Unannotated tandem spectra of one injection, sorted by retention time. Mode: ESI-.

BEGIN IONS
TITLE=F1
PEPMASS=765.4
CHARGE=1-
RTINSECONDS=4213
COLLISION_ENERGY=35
410.2 7
425.6 9
437.5 6
438.5 26
439.6 12
456.7 6
457.6 30
458.5 47
459.5 27
469.3 7
498.4 6
526.5 15
554.5 6
555.8 5
615.5 42
616.5 97
617.4 100
635.7 5
END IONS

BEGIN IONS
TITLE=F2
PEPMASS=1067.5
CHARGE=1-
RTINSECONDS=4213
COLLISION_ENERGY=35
584.5 17
651.5 19
652.5 38
653.6 15
724.4 25
734.6 50
741.5 18
742.6 43
743.5 17
879.5 15
880.5 62
881.5 35
922.5 16
923.6 21
968.6 88
969.6 90
1050.5 100
1051.4 94
END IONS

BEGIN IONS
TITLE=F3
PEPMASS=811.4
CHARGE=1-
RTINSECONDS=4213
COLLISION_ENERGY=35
391.4 48
446.4 38
454.0 15
482.2 38
525.3 24
653.7 34
682.7 26
717.7 49
733.4 87
737.4 10
777.1 16
796.1 100
END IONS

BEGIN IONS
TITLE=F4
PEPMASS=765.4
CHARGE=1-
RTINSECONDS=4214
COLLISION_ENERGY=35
426.7 4
437.4 9
438.5 18
439.4 6
457.4 24
458.5 55
459.6 23
498.6 9
499.8 11
526.5 8
527.6 4
554.3 4
555.4 11
573.5 5
615.7 37
616.5 100
617.5 65
634.6 6
END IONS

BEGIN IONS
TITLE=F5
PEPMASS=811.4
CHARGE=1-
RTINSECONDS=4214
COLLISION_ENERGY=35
425.4 33
454.2 19
481.2 61
482.2 43
637.5 44
656.4 22
661.3 15
681.7 51
682.6 100
687.6 26
730.6 43
732.8 59
END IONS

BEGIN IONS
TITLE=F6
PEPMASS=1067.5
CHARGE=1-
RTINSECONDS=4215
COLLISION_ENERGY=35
458.2 17
584.5 16
651.6 16
652.6 39
653.5 21
733.6 25
734.5 47
735.6 25
741.5 18
742.5 42
743.5 25
880.4 95
881.6 53
922.6 19
968.6 87
969.5 79
1050.4 100
1051.5 88
END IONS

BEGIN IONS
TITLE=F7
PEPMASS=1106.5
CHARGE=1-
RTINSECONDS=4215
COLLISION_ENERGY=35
479.2 43
743.7 20
780.4 31
797.6 9
841.7 51
959.2 100
960.4 45
980.7 18
1064.8 16
1069.4 21
1086.2 49
END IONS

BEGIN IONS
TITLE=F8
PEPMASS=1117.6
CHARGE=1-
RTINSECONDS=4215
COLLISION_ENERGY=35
465.1 15
466.1 90
624.5 14
765.3 12
818.4 20
981.6 33
1016.4 39
1018.1 75
1055.6 11
1063.1 13
1096.8 100
1099.6 16
END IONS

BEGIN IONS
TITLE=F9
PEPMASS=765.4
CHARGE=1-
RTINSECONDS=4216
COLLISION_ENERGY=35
409.4 3
425.4 3
437.4 9
438.5 13
439.4 2
457.3 10
458.5 32
459.5 8
498.5 6
526.6 6
528.5 4
554.6 6
572.1 4
573.3 2
615.6 28
616.5 100
617.6 30
634.5 8
END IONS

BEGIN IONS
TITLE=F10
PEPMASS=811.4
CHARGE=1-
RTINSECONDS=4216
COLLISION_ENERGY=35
297.1 20
309.6 97
425.3 24
482.4 20
608.8 76
621.5 42
696.3 13
733.5 100
776.7 90
793.3 23
END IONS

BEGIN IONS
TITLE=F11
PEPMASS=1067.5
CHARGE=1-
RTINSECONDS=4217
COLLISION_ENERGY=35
651.5 14
652.4 27
653.4 12
734.5 39
735.5 15
741.5 9
742.5 24
743.6 18
880.5 58
881.6 48
922.5 15
923.5 15
942.9 10
968.6 67
969.7 46
1026.7 17
1050.5 100
1051.6 48
END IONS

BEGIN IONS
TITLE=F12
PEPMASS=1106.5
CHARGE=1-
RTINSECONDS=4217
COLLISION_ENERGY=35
479.4 16
710.7 38
745.3 11
780.6 100
840.5 44
941.7 24
1066.0 22
1067.6 16
1069.1 78
1086.1 88
END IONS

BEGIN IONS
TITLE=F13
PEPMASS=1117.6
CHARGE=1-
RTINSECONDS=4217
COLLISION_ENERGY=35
532.3 31
579.8 41
599.4 24
649.3 17
713.3 72
726.5 52
765.5 57
929.9 37
969.6 16
1015.0 37
1016.2 37
1017.3 91
1056.4 72
1081.7 45
1095.3 29
1099.5 100
END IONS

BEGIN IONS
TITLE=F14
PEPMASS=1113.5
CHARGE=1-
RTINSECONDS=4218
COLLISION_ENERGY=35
413.6 100
END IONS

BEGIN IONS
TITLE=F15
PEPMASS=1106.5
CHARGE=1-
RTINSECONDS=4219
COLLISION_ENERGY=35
714.6 14
781.3 18
805.3 10
893.9 4
959.1 9
959.7 42
960.6 10
1067.4 27
1069.7 11
1086.0 100
1087.1 41
END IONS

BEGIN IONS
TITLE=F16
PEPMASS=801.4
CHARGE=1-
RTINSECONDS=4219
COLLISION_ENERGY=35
295.2 52
456.4 68
470.0 86
491.2 15
529.3 20
664.6 41
721.7 100
725.5 34
764.1 40
END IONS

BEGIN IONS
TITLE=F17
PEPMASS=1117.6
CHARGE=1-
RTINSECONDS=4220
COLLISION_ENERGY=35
671.1 4
765.8 4
893.7 26
923.3 3
1016.4 5
1017.4 100
1073.0 2
1098.6 8
END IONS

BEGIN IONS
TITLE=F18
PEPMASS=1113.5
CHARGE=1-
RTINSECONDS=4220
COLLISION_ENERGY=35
976.6 100
1031.7 67
1093.2 57
END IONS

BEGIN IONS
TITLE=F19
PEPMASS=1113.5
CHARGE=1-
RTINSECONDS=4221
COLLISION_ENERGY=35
668.6 39
1055.6 100
1078.6 93
END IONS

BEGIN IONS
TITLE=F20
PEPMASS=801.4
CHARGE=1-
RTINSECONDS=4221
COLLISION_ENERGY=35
358.1 59
455.4 57
720.7 100
END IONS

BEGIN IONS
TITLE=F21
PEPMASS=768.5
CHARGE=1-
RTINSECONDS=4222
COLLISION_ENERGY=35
434.1 3
437.4 4
438.5 9
439.5 15
457.4 18
458.4 31
459.4 27
499.4 3
501.5 3
527.5 6
529.2 4
554.4 5
555.5 7
615.5 15
616.5 37
617.5 100
618.5 16
635.4 3
END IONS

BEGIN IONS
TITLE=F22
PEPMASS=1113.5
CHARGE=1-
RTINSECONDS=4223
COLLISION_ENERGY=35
367.3 27
789.3 17
993.7 75
1013.7 18
1015.7 15
1092.7 100
1093.4 48
END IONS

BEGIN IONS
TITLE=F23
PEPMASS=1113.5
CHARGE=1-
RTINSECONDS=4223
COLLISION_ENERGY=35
1072.2 78
1078.7 100
END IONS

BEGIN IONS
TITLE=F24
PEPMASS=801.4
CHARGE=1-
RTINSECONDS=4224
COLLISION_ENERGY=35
296.4 61
566.4 25
739.4 100
756.5 75
END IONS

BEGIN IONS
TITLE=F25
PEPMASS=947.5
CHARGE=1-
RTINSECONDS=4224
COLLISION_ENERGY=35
705.4 14
785.5 29
848.7 64
849.5 51
857.4 35
865.9 29
867.5 85
879.6 69
888.4 35
911.9 34
916.4 8
925.5 100
929.0 17
END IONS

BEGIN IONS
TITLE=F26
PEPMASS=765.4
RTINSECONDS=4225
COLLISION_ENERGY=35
359.3 3
409.4 6
425.4 5
437.5 19
457.5 40
497.5 6
525.5 4
527.2 2
535.4 2
553.4 8
571.5 4
615.5 100
633.4 7
703.3 2
END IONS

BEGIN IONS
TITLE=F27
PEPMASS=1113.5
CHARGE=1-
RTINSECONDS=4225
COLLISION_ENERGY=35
765.8 66
792.5 96
807.5 56
915.9 16
1026.7 24
1034.5 100
1076.6 22
END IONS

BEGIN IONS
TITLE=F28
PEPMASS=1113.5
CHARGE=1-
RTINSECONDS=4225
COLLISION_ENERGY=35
427.8 16
630.7 64
656.2 8
766.3 47
802.7 27
943.8 35
999.6 12
1016.3 21
1025.7 35
1077.7 31
1088.8 100
END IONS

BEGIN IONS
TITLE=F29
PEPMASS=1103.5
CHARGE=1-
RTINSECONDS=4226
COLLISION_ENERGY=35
611.5 6
725.4 7
762.4 4
765.7 18
997.9 24
1003.7 14
1024.8 12
1043.5 6
1067.5 100
1085.8 72
END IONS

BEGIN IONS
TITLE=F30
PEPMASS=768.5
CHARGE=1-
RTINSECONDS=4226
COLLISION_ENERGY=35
425.4 3
437.7 4
438.4 7
457.5 12
458.5 15
459.6 15
460.3 4
498.4 4
500.5 4
555.4 3
573.6 4
599.5 3
615.6 4
616.5 33
617.5 100
618.6 31
635.9 5
636.7 4
END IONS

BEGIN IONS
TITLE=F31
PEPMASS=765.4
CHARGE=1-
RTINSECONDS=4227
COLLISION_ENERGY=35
407.5 3
409.3 5
425.6 6
437.4 21
457.4 56
497.5 5
499.6 5
507.6 4
509.6 2
525.6 6
527.6 2
553.2 10
571.1 3
597.3 4
615.5 100
616.4 3
633.4 5
685.5 3
END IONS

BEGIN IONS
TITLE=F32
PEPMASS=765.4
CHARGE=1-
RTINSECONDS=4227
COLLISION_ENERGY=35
375.5 2
409.4 5
425.5 3
437.4 8
438.4 10
457.5 36
458.6 11
497.4 3
507.5 3
525.7 4
526.8 4
553.5 7
554.4 3
571.4 2
572.5 2
615.5 100
616.5 46
634.6 2
END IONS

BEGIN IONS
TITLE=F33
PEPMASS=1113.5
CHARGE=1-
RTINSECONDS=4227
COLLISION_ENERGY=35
536.5 11
755.4 11
765.6 52
766.7 100
779.6 29
861.6 15
923.7 29
1005.0 16
1011.7 50
1029.1 27
1052.1 82
1056.3 28
END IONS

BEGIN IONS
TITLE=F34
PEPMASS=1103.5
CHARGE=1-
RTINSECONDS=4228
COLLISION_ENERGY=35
768.5 14
877.6 7
973.7 8
996.6 9
1015.6 4
1043.4 7
1067.6 100
1068.3 4
1084.6 14
1085.3 20
END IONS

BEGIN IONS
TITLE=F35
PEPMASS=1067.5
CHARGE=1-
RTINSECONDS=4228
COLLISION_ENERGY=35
437.6 5
457.4 5
583.6 19
651.5 24
697.4 5
723.5 13
733.6 36
741.5 60
751.4 9
859.6 11
879.4 61
903.4 13
921.6 18
941.2 6
941.9 5
967.5 94
1025.7 10
1049.4 100
END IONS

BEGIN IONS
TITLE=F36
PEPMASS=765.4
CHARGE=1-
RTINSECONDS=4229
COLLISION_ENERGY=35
409.2 3
425.5 10
437.5 17
455.4 6
457.4 34
479.5 4
525.7 8
527.5 5
535.5 3
553.4 11
571.4 4
597.6 2
615.4 100
633.5 9
634.5 2
END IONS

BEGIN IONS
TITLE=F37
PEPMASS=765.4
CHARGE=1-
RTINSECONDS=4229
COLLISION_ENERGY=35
307.2 4
409.5 3
425.4 3
437.4 14
438.5 8
455.5 3
457.4 33
458.6 13
469.4 3
497.6 3
499.4 3
525.6 7
553.5 6
571.4 3
615.5 100
616.5 38
633.7 7
634.6 4
END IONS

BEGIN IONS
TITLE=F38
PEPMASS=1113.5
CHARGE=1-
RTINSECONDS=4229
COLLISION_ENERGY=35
683.7 39
692.3 15
765.4 100
787.5 23
843.5 27
944.6 19
1014.9 28
1016.7 21
1054.0 25
1056.4 18
1077.3 29
1079.4 13
1093.1 31
1097.1 78
END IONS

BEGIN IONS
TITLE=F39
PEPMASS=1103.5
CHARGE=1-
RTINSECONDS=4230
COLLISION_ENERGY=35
767.4 3
869.5 3
972.5 25
983.6 3
1043.5 9
1044.7 7
1067.7 100
1070.0 3
END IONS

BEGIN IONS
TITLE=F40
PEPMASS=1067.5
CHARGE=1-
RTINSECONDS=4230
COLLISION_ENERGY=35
457.5 11
563.5 5
583.5 11
651.5 30
679.3 4
723.3 17
733.5 35
741.6 34
751.4 11
759.4 4
879.5 64
921.6 15
941.6 8
967.6 100
1005.6 5
1023.5 5
1025.6 6
1049.4 90
END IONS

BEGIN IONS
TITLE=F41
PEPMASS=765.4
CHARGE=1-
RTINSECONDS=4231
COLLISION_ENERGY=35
410.7 3
425.4 3
426.4 5
437.6 15
438.5 7
457.4 55
458.4 18
497.4 4
500.6 3
525.5 5
526.6 4
553.5 9
554.3 4
597.6 4
615.5 100
616.5 54
633.6 8
634.8 4
END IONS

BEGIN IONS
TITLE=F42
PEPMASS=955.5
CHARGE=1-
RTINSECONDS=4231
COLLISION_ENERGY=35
465.4 15
483.0 20
596.3 12
611.3 13
616.4 12
629.7 12
703.2 20
765.6 32
791.6 32
875.8 45
883.6 29
893.5 100
895.2 30
896.6 24
911.2 19
912.4 33
919.2 18
937.4 90
END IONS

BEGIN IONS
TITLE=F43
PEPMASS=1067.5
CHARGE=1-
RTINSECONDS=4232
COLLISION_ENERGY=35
457.4 6
465.3 5
581.4 7
583.6 13
651.6 53
697.5 6
723.4 21
733.4 40
741.4 50
751.6 7
759.5 6
879.5 56
921.5 19
941.6 18
967.6 88
1005.4 14
1025.5 7
1049.5 100
END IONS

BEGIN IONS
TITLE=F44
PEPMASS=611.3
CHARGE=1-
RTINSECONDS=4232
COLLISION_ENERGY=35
241.1 45
277.4 23
295.3 100
315.2 34
431.3 87
449.3 5
END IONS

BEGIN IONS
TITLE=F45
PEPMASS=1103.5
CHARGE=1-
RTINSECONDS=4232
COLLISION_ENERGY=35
1067.6 100
1068.6 21
1086.7 2
END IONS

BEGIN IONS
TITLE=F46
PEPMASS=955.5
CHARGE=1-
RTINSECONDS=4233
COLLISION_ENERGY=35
329.4 35
394.2 25
439.4 23
468.3 41
483.5 49
561.4 26
633.6 30
749.3 27
775.7 33
803.5 31
850.5 57
857.3 25
875.6 48
893.5 100
895.5 71
911.7 31
912.8 72
936.7 30
END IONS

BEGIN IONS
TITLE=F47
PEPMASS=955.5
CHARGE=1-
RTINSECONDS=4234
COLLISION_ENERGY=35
292.2 9
466.5 31
580.6 33
627.0 7
627.7 8
765.2 12
767.7 22
768.8 8
799.5 7
850.7 6
852.7 7
874.4 29
894.3 20
894.9 18
912.4 15
920.6 6
934.7 34
938.5 100
END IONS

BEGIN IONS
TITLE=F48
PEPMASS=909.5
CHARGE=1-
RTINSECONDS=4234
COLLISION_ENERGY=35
391.5 13
407.4 20
423.5 5
435.4 25
455.5 49
495.5 6
523.6 37
551.5 9
569.6 4
595.4 20
613.4 100
631.6 9
701.6 20
719.5 5
745.4 9
763.6 16
847.4 53
891.5 98
END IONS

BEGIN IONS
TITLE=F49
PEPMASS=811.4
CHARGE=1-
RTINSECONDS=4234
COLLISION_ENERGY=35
229.3 15
329.3 11
391.6 37
408.3 46
463.2 38
481.6 10
503.9 16
631.5 34
653.6 25
661.6 49
663.3 21
704.5 20
712.6 50
731.6 100
789.0 56
793.5 9
END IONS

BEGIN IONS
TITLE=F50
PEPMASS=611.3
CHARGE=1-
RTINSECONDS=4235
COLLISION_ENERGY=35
223.1 4
241.1 37
277.3 21
295.3 100
315.1 33
431.3 86
449.2 4
END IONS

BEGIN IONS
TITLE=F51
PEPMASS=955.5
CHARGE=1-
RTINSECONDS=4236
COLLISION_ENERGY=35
329.4 10
526.0 36
539.5 26
615.5 18
616.2 29
648.4 12
703.6 53
799.3 11
807.0 45
850.5 32
875.8 69
893.7 80
896.2 29
903.7 32
911.4 100
935.8 55
937.1 66
937.7 79
END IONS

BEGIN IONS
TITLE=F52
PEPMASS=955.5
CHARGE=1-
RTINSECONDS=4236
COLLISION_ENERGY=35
329.5 21
438.6 13
539.3 21
574.5 23
639.6 18
773.4 29
795.4 19
805.5 61
806.3 22
808.5 21
854.1 22
876.6 25
893.6 39
894.7 35
897.4 100
898.2 52
910.1 17
938.8 45
END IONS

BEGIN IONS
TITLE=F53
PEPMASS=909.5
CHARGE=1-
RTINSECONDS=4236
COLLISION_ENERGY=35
407.4 17
435.3 23
449.7 6
453.4 10
455.4 46
523.6 31
551.4 8
595.5 7
613.4 74
701.4 30
745.5 11
763.6 22
847.4 37
848.6 6
849.7 5
879.2 5
891.4 100
892.0 6
END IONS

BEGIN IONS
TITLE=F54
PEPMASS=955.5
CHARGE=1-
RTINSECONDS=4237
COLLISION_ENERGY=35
498.7 16
525.6 18
526.4 25
587.9 24
597.4 22
616.3 13
765.1 10
776.4 24
777.6 24
845.7 19
870.6 30
883.6 32
895.4 20
896.2 21
897.8 77
913.5 100
938.3 78
939.3 25
END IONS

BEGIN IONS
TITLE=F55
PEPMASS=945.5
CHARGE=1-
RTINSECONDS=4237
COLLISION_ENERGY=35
391.4 2
865.7 4
909.6 100
END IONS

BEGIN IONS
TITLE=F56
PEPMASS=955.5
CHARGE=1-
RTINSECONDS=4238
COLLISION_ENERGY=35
458.8 80
481.3 24
623.6 78
630.6 42
654.4 37
775.5 73
791.4 41
809.7 46
850.6 78
875.7 29
876.5 39
883.2 77
893.3 66
894.3 100
897.4 99
912.2 30
937.7 25
938.6 93
END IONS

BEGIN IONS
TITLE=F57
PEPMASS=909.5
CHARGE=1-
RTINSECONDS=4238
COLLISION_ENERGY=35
391.4 5
407.4 6
423.2 4
435.4 15
453.2 3
455.5 39
523.5 22
551.5 5
569.4 12
595.5 9
613.5 99
701.5 24
719.2 7
745.2 5
763.6 13
777.7 5
847.6 29
891.6 100
END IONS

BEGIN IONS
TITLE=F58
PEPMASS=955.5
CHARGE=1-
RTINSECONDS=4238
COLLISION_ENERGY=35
451.5 30
481.2 20
564.6 58
615.5 44
733.6 31
774.2 28
777.6 30
829.6 37
846.7 33
883.9 53
889.5 35
895.6 21
897.3 44
913.1 45
915.6 34
920.9 100
939.3 38
939.9 53
END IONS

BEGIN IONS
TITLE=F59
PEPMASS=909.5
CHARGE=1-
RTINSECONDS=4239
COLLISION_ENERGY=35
407.4 13
408.4 11
435.5 26
436.4 10
455.5 50
456.6 18
523.5 24
524.6 21
551.7 10
613.4 55
614.5 50
701.4 19
702.4 14
763.6 10
847.5 14
848.6 26
891.6 100
892.5 77
END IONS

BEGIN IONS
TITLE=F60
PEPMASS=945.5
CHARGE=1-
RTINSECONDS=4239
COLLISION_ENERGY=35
358.3 11
390.9 3
583.4 3
652.9 4
703.5 9
755.6 3
783.5 16
799.5 5
839.7 2
846.2 2
847.5 10
863.7 8
885.5 10
896.4 8
909.6 100
927.5 6
END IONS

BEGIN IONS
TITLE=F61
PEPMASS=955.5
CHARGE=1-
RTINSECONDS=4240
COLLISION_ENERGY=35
481.3 31
597.3 26
636.3 25
702.4 36
796.6 29
805.7 27
876.8 55
877.9 42
887.6 76
890.4 26
895.7 43
896.6 43
897.4 58
898.6 49
923.8 39
926.1 34
939.4 100
940.9 27
END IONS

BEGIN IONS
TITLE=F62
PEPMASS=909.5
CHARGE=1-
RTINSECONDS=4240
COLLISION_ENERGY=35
407.4 23
435.4 26
436.4 15
455.4 71
456.4 36
523.6 21
524.5 14
551.3 12
613.4 74
614.4 63
701.3 33
702.5 21
763.5 17
764.5 11
847.4 42
848.6 28
891.5 98
892.4 100
END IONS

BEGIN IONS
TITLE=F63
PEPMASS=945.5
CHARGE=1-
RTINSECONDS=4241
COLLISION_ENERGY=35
329.6 4
356.1 13
585.5 7
847.4 14
862.2 2
865.6 18
885.6 30
886.2 5
909.4 100
915.5 4
END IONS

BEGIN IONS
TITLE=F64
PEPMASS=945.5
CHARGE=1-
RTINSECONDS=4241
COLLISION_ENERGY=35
550.4 42
666.3 14
738.5 38
766.6 27
784.2 6
800.5 23
807.7 43
848.6 31
866.5 100
887.0 17
887.8 11
909.6 4
910.5 64
END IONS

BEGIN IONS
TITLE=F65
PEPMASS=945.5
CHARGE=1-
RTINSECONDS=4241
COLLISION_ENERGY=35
445.5 12
651.5 84
685.9 12
705.8 17
711.5 21
785.7 28
795.2 9
801.5 100
866.5 20
867.8 21
886.4 13
887.6 4
903.6 14
909.2 21
910.7 11
915.5 9
END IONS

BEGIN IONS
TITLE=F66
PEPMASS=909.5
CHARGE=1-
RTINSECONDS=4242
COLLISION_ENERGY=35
407.4 21
435.4 16
436.6 10
455.4 50
456.5 28
523.5 27
524.5 20
569.2 9
613.5 65
614.6 71
701.5 24
702.6 22
720.3 8
764.0 11
847.5 23
848.4 41
891.5 100
892.5 89
END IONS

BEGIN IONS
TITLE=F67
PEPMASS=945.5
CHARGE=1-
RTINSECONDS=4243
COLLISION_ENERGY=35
391.4 24
633.7 4
704.6 71
799.9 17
847.5 8
866.6 6
910.5 100
911.7 18
END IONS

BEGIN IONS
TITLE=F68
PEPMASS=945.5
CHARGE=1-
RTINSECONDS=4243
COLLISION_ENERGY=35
377.4 14
651.3 100
711.6 9
737.2 14
784.4 32
795.4 23
800.6 11
801.5 14
814.7 28
848.3 5
849.6 15
865.5 11
903.7 16
909.7 50
END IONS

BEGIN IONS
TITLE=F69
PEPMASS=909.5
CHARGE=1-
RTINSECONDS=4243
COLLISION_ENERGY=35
407.5 9
435.4 8
436.5 11
455.4 21
456.5 35
523.4 12
524.4 19
595.4 8
613.5 20
614.5 57
615.4 14
702.6 16
703.4 7
764.6 7
848.5 36
849.5 9
892.5 100
893.6 41
END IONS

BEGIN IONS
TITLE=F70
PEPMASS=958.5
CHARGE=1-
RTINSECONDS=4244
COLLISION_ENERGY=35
557.2 32
564.6 37
622.4 24
722.3 50
740.7 56
748.3 23
778.0 59
780.6 32
799.8 39
819.5 41
827.6 28
846.6 64
847.3 29
852.6 25
896.7 55
898.5 21
899.7 100
936.1 23
END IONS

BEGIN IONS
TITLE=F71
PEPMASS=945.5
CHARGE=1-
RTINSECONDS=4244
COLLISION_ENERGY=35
460.3 32
499.3 12
507.3 17
527.1 5
652.7 13
704.5 8
765.3 9
785.4 14
800.3 9
827.2 31
865.5 14
886.8 20
909.4 100
928.2 67
END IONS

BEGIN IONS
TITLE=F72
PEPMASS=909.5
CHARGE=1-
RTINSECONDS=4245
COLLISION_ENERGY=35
408.5 10
435.3 7
436.4 17
455.4 17
456.4 27
523.6 8
524.5 13
525.5 8
613.5 22
614.5 46
615.5 16
702.4 16
703.6 7
764.5 8
848.5 35
849.5 10
892.5 100
893.4 39
END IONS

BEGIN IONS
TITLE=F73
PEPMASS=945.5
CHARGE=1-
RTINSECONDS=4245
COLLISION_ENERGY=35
441.5 12
463.2 17
555.7 5
651.4 100
674.3 57
705.5 7
737.6 10
763.3 19
795.5 77
847.6 23
868.1 3
887.4 22
916.7 10
END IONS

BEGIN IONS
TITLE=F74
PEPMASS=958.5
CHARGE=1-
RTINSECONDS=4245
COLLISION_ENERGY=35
329.6 7
457.5 12
523.6 7
538.6 10
564.3 22
565.6 7
587.6 14
722.6 28
753.3 15
812.5 17
823.3 7
846.1 12
847.5 6
887.0 6
887.7 32
899.6 100
930.1 14
940.2 15
END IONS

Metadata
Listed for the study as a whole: food metagenome, blank sample
MS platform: LTQ-FT (Thermo Fisher Scientific)
Sample: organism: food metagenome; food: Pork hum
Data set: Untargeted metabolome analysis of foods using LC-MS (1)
